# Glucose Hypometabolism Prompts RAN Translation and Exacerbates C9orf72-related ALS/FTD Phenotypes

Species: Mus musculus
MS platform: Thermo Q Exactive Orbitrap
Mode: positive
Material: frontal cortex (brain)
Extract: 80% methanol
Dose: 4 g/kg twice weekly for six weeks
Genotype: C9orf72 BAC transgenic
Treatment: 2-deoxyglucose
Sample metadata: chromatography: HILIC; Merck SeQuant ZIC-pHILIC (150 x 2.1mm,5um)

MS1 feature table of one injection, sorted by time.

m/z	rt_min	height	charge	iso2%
126.054	15.58	3.7e5	-	-
130.097	15.58	2.2e5	-	-
386.205	15.58	1.4e5	1	-
260.171	15.58	1.0e5	-	-
152.070	15.58	9.0e4	-	-
150.054	15.58	4.6e4	-	-
290.268	15.58	4.3e4	-	-
70.065	15.58	3.7e4	-	-
214.179	15.58	3.6e4	-	-
158.092	15.60	2.8e5	1	-
197.100	15.60	1.7e5	-	-
122.076	15.60	6.6e4	-	-
113.090	15.60	4.3e4	-	-
270.147	15.60	4.1e4	-	-
181.096	15.60	3.3e4	-	-
163.125	15.60	3.2e4	-	-
180.101	15.60	3.0e4	-	-
130.589	15.62	6.7e4	-	-
169.097	15.62	4.9e4	-	-
175.143	15.62	3.2e4	-	-
150.091	15.62	3.1e4	-	-
175.125	15.65	1.8e5	-	-
175.129	15.65	1.0e5	-	-
175.103	15.65	5.0e4	-	-
219.082	15.65	4.8e4	-	-
175.135	15.65	3.6e4	-	-
177.125	15.65	3.2e4	-	-
172.133	15.67	4.9e4	-	-
119.060	15.67	4.1e4	-	-
175.112	15.69	2.4e5	-	-
340.018	15.73	3.3e5	1	-
188.127	15.73	3.2e4	-	-
165.102	15.73	3.0e4	-	-
344.973	15.77	5.8e4	-	-
322.991	15.77	5.8e4	-	-
153.102	15.77	3.5e4	-	-
189.134	15.79	1.4e5	-	-
135.055	15.82	4.9e4	-	-
163.125	15.84	4.1e4	-	-
200.022	15.88	5.1e4	-	-
173.103	15.93	3.4e4	-	-
223.057	15.93	3.1e4	-	-
116.081	15.97	7.3e4	-	-
163.139	15.97	3.7e4	-	-
222.004	16.01	4.9e4	-	-
406.144	16.06	4.3e4	-	-
127.097	16.12	4.1e4	-	-
598.066	16.15	6.0e4	-	-
523.996	16.19	3.7e4	-	-
186.033	16.26	4.5e5	-	-
391.282	16.26	2.9e5	1	-
102.091	16.26	2.2e5	-	-
536.163	16.26	1.4e5	1	-
136.021	16.26	1.3e5	-	-
213.159	16.26	1.2e5	-	-
162.034	16.26	1.1e5	-	-
170.096	16.26	1.1e5	-	-
610.182	16.26	8.3e4	1	-
149.023	16.26	4.6e4	-	-
684.200	16.26	3.7e4	-	-
219.173	16.26	3.6e4	-	-
235.080	16.26	3.5e4	-	-
204.119	16.30	2.0e5	-	-
163.139	16.30	3.6e4	-	-
155.053	16.32	1.8e5	-	-
188.175	16.32	1.3e5	-	-
92.070	16.32	4.3e4	-	-
173.114	16.32	3.1e4	-	-
142.948	16.41	1.2e5	-	-
220.925	16.41	4.8e4	-	-
208.129	16.41	3.2e4	-	-
158.164	16.46	6.1e4	-	-
104.992	16.50	7.5e4	-	-
262.981	16.50	3.4e4	-	-
94.065	16.53	3.4e4	-	-
164.929	16.57	1.0e5	-	-
114.055	16.57	6.9e4	-	-
153.065	16.57	4.2e4	-	-
88.075	16.66	2.4e5	-	-
227.085	16.68	4.2e4	-	-
139.086	16.75	6.1e4	-	-
146.165	16.80	6.0e4	-	-
257.098	16.82	5.0e4	-	-
131.117	16.82	3.1e4	-	-
106.971	16.86	3.1e4	-	-
128.081	16.89	8.6e4	-	-
113.107	16.89	6.3e4	-	-
100.075	16.91	2.0e5	-	-
153.065	16.91	4.0e4	-	-
106.045	16.91	3.5e4	-	-
393.296	16.93	6.2e4	-	-
212.148	16.95	6.0e4	-	-
161.117	16.95	4.3e4	-	-
151.096	16.98	3.9e5	-	-
168.122	16.98	2.0e5	-	-
88.112	16.98	7.7e4	-	-
168.945	17.00	6.5e4	-	-
109.076	17.05	6.7e4	-	-
322.909	17.07	3.5e4	-	-
293.987	17.09	5.2e4	-	-
186.995	17.09	3.9e4	-	-
346.981	17.14	3.1e4	-	-
185.114	17.16	7.6e4	-	-
144.927	17.16	6.4e4	-	-
452.879	17.18	5.5e4	1	-
261.120	17.20	6.4e4	-	-
173.077	17.20	4.1e4	-	-
146.018	17.20	3.5e4	-	-
181.162	17.23	1.3e5	-	-
216.011	17.23	3.9e4	-	-
161.070	17.23	3.8e4	-	-
166.113	17.25	4.2e4	-	-
90.091	17.29	1.6e5	-	-
96.044	17.29	1.5e5	-	-
250.050	17.29	7.3e4	-	-
405.198	17.29	7.3e4	-	-
163.127	17.29	4.1e4	-	-
258.021	17.32	4.3e4	-	-
135.101	17.32	3.0e4	-	-
264.010	17.34	6.3e4	-	-
374.902	17.36	4.5e4	-	-
339.969	17.36	3.7e4	-	-
211.096	17.36	3.4e4	-	-
240.010	17.38	8.5e4	-	-
329.004	17.38	7.6e4	-	-
239.026	17.38	3.4e4	-	-
351.936	17.41	5.4e4	-	-
97.039	17.41	3.2e4	-	-
204.044	17.43	8.9e4	-	-
198.000	17.43	7.8e4	-	-
163.140	17.43	3.7e4	-	-
344.057	17.45	5.2e4	-	-
322.075	17.47	1.3e5	1	-
245.070	17.52	3.8e4	-	-
153.065	17.52	3.7e4	-	-
375.936	17.52	3.2e4	-	-
227.060	17.54	2.8e5	-	-
107.070	17.54	2.3e5	-	-
124.039	17.54	8.1e4	-	-
298.943	17.54	5.5e4	-	-
163.132	25.11	2.5e5	1	-
147.076	25.11	1.2e5	-	-
180.159	25.11	8.2e4	-	-
148.060	25.11	6.4e4	-	-
158.153	25.11	4.8e4	-	-
181.028	25.11	4.4e4	-	-
212.094	25.11	4.2e4	-	-
175.118	25.11	3.7e4	-	-
158.012	25.11	3.5e4	-	-
148.096	25.11	3.0e4	-	-
71.085	29.74	7.7e4	-	-
149.082	29.79	3.4e5	-	-
161.082	29.79	1.7e5	-	-
